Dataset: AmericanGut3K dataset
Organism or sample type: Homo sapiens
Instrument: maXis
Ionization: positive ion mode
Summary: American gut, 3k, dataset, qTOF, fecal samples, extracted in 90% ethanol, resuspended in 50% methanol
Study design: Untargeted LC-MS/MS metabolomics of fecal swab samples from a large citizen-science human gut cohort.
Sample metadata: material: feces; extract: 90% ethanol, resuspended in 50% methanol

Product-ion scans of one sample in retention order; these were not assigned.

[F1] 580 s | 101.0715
100.0729   5%, 100.1018   6%, 101.0704   100%

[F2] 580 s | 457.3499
119.0860   9%, 207.0567   5%, 258.9762   9%, 283.1690   6%, 322.0309   4%, 454.3311   5%, 455.3234   12%, 457.3446   100%

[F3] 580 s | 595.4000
131.1112   22%, 159.1336   15%, 164.1136   16%, 212.0316   14%, 215.1170   15%, 266.8719   11%, 277.0030   14%, 281.1882   20%, 283.2636   14%, 293.2011   18%, 297.2652   18%, 310.3152   35%, 311.2792   12%, 314.2890   17%, 326.1567   14%, 327.3287   14%, 406.3320   15%, 452.9525   15%, 503.3157   14%, 517.3560   11%, 535.2515   11%, 540.2307   14%, 592.3907   51%, 592.5811   12%, 593.3843   15%, 593.4828   11%, 593.5909   20%, 595.4055   100%

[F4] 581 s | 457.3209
187.0296   58%, 233.0280   30%, 289.1383   28%, 291.8296   40%, 299.9556   73%, 411.2798   63%, 427.9194   48%, 438.3690   43%, 454.4661   48%, 455.3293   100%

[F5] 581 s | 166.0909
83.0598   11%, 123.9786   6%, 124.0855   100%, 125.0925   6%, 125.9740   4%, 148.0801   5%, 149.0830   8%

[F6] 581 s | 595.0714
131.1045   22%, 140.0643   8%, 164.1023   12%, 173.1511   8%, 227.1980   9%, 247.1941   13%, 255.2346   7%, 256.2389   8%, 259.8860   7%, 268.9977   7%, 306.2407   11%, 358.3129   8%, 366.9200   13%, 382.9947   6%, 402.7267   8%, 416.7573   9%, 505.3109   5%, 506.6587   9%, 512.9656   7%, 531.3282   9%, 577.3769   9%, 592.2065   11%, 592.3704   5%, 593.4117   10%, 593.5193   9%, 595.0739   100%

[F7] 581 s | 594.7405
81.0318   9%, 90.9775   7%, 131.1045   9%, 133.1177   10%, 158.1145   8%, 164.1132   18%, 164.9314   7%, 175.1353   13%, 193.1361   9%, 213.8064   11%, 227.0403   9%, 233.1556   11%, 247.1869   19%, 271.8519   8%, 272.1807   8%, 295.2817   6%, 305.2234   9%, 309.3279   11%, 338.3441   8%, 374.2599   8%, 382.9991   8%, 423.2293   13%, 451.0406   7%, 550.9261   8%, 591.3684   10%, 591.7055   8%, 592.3638   10%, 594.7452   100%

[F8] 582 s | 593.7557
81.0345   43%, 103.0758   23%, 117.0946   25%, 132.1095   21%, 145.1193   37%, 145.9955   38%, 169.0464   29%, 198.1143   30%, 233.1551   100%, 258.8859   26%, 271.8528   68%, 284.2301   45%, 284.2745   26%, 302.2877   24%, 310.3142   46%, 312.3115   27%, 329.2023   40%, 343.2580   27%, 345.2120   29%, 454.3401   44%, 491.8622   33%, 494.8434   32%, 498.5384   40%, 534.2822   24%, 564.5609   55%, 590.4267   23%, 591.3804   42%, 591.4958   38%

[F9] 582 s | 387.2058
80.9485   12%, 81.0685   7%, 104.0656   7%, 111.1212   7%, 157.1378   6%, 181.9372   6%, 218.9240   5%, 341.1903   8%, 385.2566   21%, 385.3352   5%, 387.2039   100%

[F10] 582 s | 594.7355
81.0356   5%, 83.0523   5%, 99.0779   5%, 117.0899   7%, 118.0963   5%, 126.0641   5%, 131.1049   20%, 253.1712   12%, 265.2079   5%, 268.9914   7%, 297.0741   5%, 309.3228   6%, 310.3113   9%, 313.2018   5%, 356.0887   9%, 371.2429   8%, 383.0089   5%, 416.2795   7%, 426.7932   5%, 553.4408   5%, 581.4147   7%, 591.3617   9%, 591.4071   8%, 592.4014   5%, 592.5348   5%, 594.7386   100%

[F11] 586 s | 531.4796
89.0609   8%, 101.0565   12%, 101.0701   10%, 140.0651   6%, 190.9077   9%, 206.0575   7%, 216.9173   9%, 226.9541   6%, 231.1935   7%, 232.0681   8%, 262.0797   5%, 270.9771   6%, 274.1073   9%, 324.2296   8%, 367.0912   6%, 367.1248   9%, 461.1614   8%, 470.9677   7%, 485.1188   5%, 487.2737   5%, 501.4253   6%, 515.3745   8%, 528.5078   6%, 529.2994   9%, 529.3728   6%, 529.5360   5%, 531.4851   100%

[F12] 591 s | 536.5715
98.9834   44%, 101.0684   72%, 130.1210   28%, 139.1129   37%, 162.9970   34%, 186.1885   32%, 221.1381   33%, 223.9428   26%, 227.2034   24%, 239.2215   24%, 256.2631   36%, 281.3027   36%, 282.2803   100%, 283.2891   59%, 284.2965   77%, 310.3125   42%, 311.2979   24%, 383.2697   30%, 403.0931   34%, 477.2340   34%, 479.3192   86%, 480.3087   30%, 480.5397   24%, 489.8045   30%, 520.3522   33%, 525.7550   31%, 534.3608   38%, 534.5450   57%

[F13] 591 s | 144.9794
121.9657   100%, 122.9689   4%, 123.9621   3%, 131.9611   12%, 144.9817   41%

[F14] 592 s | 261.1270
80.9493   6%, 88.0400   5%, 90.9780   21%, 133.0750   6%, 139.1418   6%, 149.0850   8%, 150.0995   5%, 189.1042   6%, 201.1093   9%, 202.0496   7%, 221.1477   6%, 245.0950   6%, 261.1293   100%

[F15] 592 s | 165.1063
83.0610   14%, 84.0828   7%, 123.0878   5%, 124.0873   100%, 147.0904   11%, 148.0910   7%, 165.1094   37%

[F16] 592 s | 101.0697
99.9864   6%, 100.0533   8%, 100.0779   4%, 101.0347   9%, 101.0714   100%

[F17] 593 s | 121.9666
103.9545   5%, 121.9653   100%

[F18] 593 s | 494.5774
87.0465   34%, 90.9745   31%, 98.9862   100%, 147.0175   22%, 158.9550   34%, 170.0219   29%, 184.8970   36%, 187.0421   49%, 191.0320   26%, 197.1158   27%, 232.0730   41%, 269.2897   29%, 283.2525   19%, 328.0009   26%, 358.9513   26%, 367.0670   21%, 374.1438   26%, 381.3328   26%, 381.7959   29%, 424.8218   25%, 437.1900   24%, 440.8690   31%, 454.3359   31%, 456.9771   20%, 457.3355   26%, 492.5022   22%, 492.5533   22%

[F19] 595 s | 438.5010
98.9843   100%, 116.9921   5%, 128.0227   2%, 193.1776   2%, 233.0276   6%, 241.0452   3%, 248.7420   2%, 304.9689   3%, 304.9939   4%, 357.1466   3%, 371.1595   3%, 379.1926   3%, 380.3145   3%, 390.0948   3%, 416.9955   3%, 419.1896   6%, 421.0937   3%, 435.7402   3%, 436.0575   2%, 436.9568   6%, 438.5008   70%

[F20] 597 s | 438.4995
80.9491   5%, 81.0695   7%, 98.9841   100%, 100.9874   7%, 116.9949   10%, 139.1504   9%, 157.9585   5%, 184.8917   7%, 239.1579   6%, 258.0133   12%, 271.1485   8%, 306.9293   5%, 371.1741   8%, 380.1994   7%, 421.3470   5%, 424.3312   7%, 438.4990   67%

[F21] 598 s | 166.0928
84.0471   8%, 107.0605   6%, 124.0861   100%, 125.0737   8%, 126.0741   5%, 148.0836   7%

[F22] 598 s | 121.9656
121.9655   100%, 122.0693   8%, 122.0994   3%

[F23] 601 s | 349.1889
291.2247   76%, 301.1820   89%, 309.1078   100%, 347.1866   100%

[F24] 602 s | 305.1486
82.9450   13%, 91.0544   100%, 119.0867   15%, 153.9674   24%, 190.0252   21%, 212.2337   16%, 214.9943   20%, 231.0816   20%, 258.0023   17%, 283.0308   25%, 303.1385   33%

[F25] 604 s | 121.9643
110.9425   2%, 121.9649   100%

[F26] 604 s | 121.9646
80.9367   1%, 103.9562   3%, 121.9659   100%

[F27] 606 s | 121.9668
121.0779   5%, 121.9647   100%, 122.0981   15%

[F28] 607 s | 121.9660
121.9325   4%, 121.9648   100%, 122.0194   3%, 122.0725   7%, 122.0960   8%

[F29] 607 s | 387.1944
101.0687   18%, 133.0836   14%, 168.0370   18%, 184.8937   11%, 216.9175   15%, 217.9224   18%, 252.8798   18%, 295.1874   16%, 341.1922   44%, 385.1447   20%, 385.1897   15%, 385.2515   100%, 385.2950   24%

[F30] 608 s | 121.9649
83.0642   2%, 121.9657   100%

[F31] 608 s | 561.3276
90.9764   5%, 99.0808   8%, 115.1130   4%, 124.0871   6%, 167.8975   4%, 226.9509   5%, 252.9586   5%, 258.1017   6%, 261.1593   6%, 278.0808   4%, 284.2596   6%, 301.2145   6%, 310.3093   6%, 313.1994   6%, 333.3444   4%, 364.2936   7%, 395.8208   4%, 422.2301   4%, 480.3349   4%, 515.3107   8%, 520.4812   4%, 558.3761   5%, 558.5051   7%, 559.1182   4%, 559.2800   5%, 559.3841   100%, 559.5220   40%, 561.3232   75%

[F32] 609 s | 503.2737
80.9489   7%, 90.9802   12%, 233.0030   6%, 295.1908   7%, 311.0183   6%, 341.8853   6%, 344.9829   6%, 359.1948   5%, 437.1896   12%, 446.6685   6%, 457.2896   6%, 458.2939   5%, 459.9390   6%, 500.4296   5%, 500.5117   4%, 501.2977   6%, 501.3710   16%, 503.2802   100%

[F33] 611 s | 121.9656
117.6870   7%, 119.5934   1%, 121.9656   100%

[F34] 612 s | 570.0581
115.0756   10%, 115.1112   13%, 175.1340   8%, 198.0147   10%, 227.1978   9%, 233.0290   20%, 233.1820   12%, 253.9280   8%, 262.0806   11%, 272.1685   10%, 273.9866   12%, 284.2816   8%, 286.2741   8%, 299.3101   12%, 311.3012   10%, 337.0158   15%, 359.2000   12%, 362.9153   12%, 407.2803   8%, 436.9770   11%, 449.2773   11%, 457.1116   8%, 531.0535   10%, 567.2968   9%, 568.2432   10%, 568.3126   9%, 568.3664   9%, 570.0542   100%

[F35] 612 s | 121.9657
103.9530   3%, 121.9655   100%

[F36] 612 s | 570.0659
90.9833   92%, 97.1018   44%, 99.0415   38%, 139.0978   63%, 173.1803   56%, 190.0223   52%, 215.9958   42%, 216.9934   38%, 231.1941   65%, 247.1664   71%, 272.1939   67%, 279.1858   38%, 301.2303   38%, 311.3169   42%, 311.8707   44%, 390.9810   37%, 399.9529   52%, 437.0556   44%, 437.1909   92%, 443.1845   42%, 478.9762   54%, 485.3257   46%, 527.3867   67%, 528.3516   56%, 530.9969   42%, 531.3140   60%, 568.3904   63%, 568.5630   100%

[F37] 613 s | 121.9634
121.9663   100%, 122.0068   3%, 122.0959   11%

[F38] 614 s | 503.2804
147.0141   8%, 168.0771   6%, 202.9929   7%, 226.9448   9%, 227.9676   11%, 252.8758   8%, 298.9782   27%, 319.2267   7%, 324.0665   8%, 331.0258   8%, 334.8220   11%, 337.0896   6%, 367.0160   5%, 368.7778   7%, 370.7873   7%, 437.1937   6%, 437.2318   5%, 457.2759   24%, 458.2924   5%, 460.0662   7%, 475.2793   7%, 487.4972   8%, 500.7813   11%, 501.2776   7%, 501.3023   10%, 501.3404   10%, 501.3801   8%, 503.2876   100%

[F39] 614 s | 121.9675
83.0612   2%, 85.8870   3%, 103.9553   1%, 106.0187   2%, 107.0725   1%, 121.9654   100%

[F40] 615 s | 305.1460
212.2315   100%, 213.2359   49%, 236.9276   73%, 302.7422   41%, 303.1916   56%, 303.3183   49%

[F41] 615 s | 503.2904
162.9965   4%, 183.0621   7%, 233.0279   6%, 283.7947   7%, 311.2743   6%, 318.1332   7%, 358.1896   5%, 367.8767   7%, 375.2815   5%, 411.2762   9%, 435.1744   6%, 437.1988   4%, 457.2582   8%, 458.2755   4%, 478.3284   7%, 485.3724   5%, 501.3373   27%, 501.3867   20%, 503.2854   100%

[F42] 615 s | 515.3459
82.9435   40%, 179.8626   37%, 208.8202   27%, 226.9507   100%, 258.2802   32%, 271.1124   43%, 281.0698   35%, 282.3144   30%, 301.9252   30%, 337.9675   33%, 350.0684   30%, 381.0939   42%, 402.9552   32%, 427.2668   30%, 430.9212   27%, 457.3431   52%, 469.3214   77%, 512.3743   40%, 512.5917   32%, 513.3433   35%

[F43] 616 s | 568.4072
109.1017   33%, 141.0300   25%, 185.1359   41%, 187.0054   29%, 192.9178   27%, 214.1464   25%, 226.1248   32%, 227.1972   49%, 228.1106   24%, 252.9654   24%, 267.2594   24%, 281.2654   23%, 281.2929   27%, 282.2777   69%, 283.2786   22%, 286.2012   43%, 310.3084   100%, 312.3033   45%, 329.1907   29%, 366.9649   41%, 509.2360   22%, 527.0187   22%, 565.2637   48%, 565.3629   23%, 565.5529   75%, 566.3052   44%, 566.5590   22%, 568.4088   26%

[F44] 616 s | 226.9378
84.0893   7%, 90.9770   100%, 108.9853   5%, 158.9423   5%, 158.9663   18%, 176.9758   5%, 185.2048   7%, 208.0599   6%, 225.2652   9%

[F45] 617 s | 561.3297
90.9769   5%, 101.0690   6%, 126.0757   6%, 133.0905   9%, 173.1461   4%, 185.1308   9%, 226.9548   18%, 227.0217   7%, 258.1103   7%, 285.8647   8%, 324.9756   4%, 361.3061   4%, 382.2666   4%, 406.2768   4%, 415.2032   6%, 415.2286   4%, 437.1757   8%, 437.8008   7%, 458.2763   6%, 479.3468   9%, 495.0105   5%, 515.0262   6%, 515.3206   9%, 558.7441   7%, 559.3292   16%, 559.3817   100%, 559.5129   45%, 561.3270   67%

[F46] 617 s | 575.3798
135.0005   9%, 175.0252   9%, 189.0364   7%, 213.0503   11%, 242.2817   9%, 266.9800   8%, 269.0045   6%, 300.1203   7%, 310.3116   11%, 324.9137   12%, 354.9846   8%, 373.0025   11%, 385.2322   6%, 424.0767   7%, 463.0152   9%, 504.3232   8%, 515.0087   6%, 544.5574   6%, 572.4228   16%, 572.5803   22%, 573.3564   59%, 573.4248   19%, 575.3716   100%

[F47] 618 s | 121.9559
103.9513   100%

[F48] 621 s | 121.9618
121.0807   4%, 121.9662   100%, 122.0970   4%

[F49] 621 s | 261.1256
125.0361   100%, 175.1123   60%, 220.1545   90%, 259.2871   90%

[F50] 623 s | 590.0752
87.0458   35%, 215.1577   42%, 226.9569   28%, 255.0498   39%, 272.1917   26%, 298.9118   43%, 302.2209   38%, 307.3094   31%, 314.0251   38%, 319.0076   42%, 359.0026   36%, 380.2453   38%, 461.3030   39%, 518.9953   36%, 525.3031   32%, 543.3488   27%, 543.7473   24%, 547.0319   35%, 573.4141   28%, 587.2203   34%, 587.3488   28%, 587.4247   73%, 587.5041   26%, 587.5375   47%, 588.1081   38%, 588.4017   66%, 588.5479   55%, 590.0744   100%

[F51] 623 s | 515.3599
87.0453   10%, 101.0692   17%, 147.1178   9%, 201.8011   6%, 345.1143   9%, 383.1916   5%, 411.2755   5%, 449.0688   11%, 469.3122   5%, 497.2803   6%, 512.4959   7%, 513.2603   6%, 513.3214   9%, 513.4954   6%, 515.3562   100%
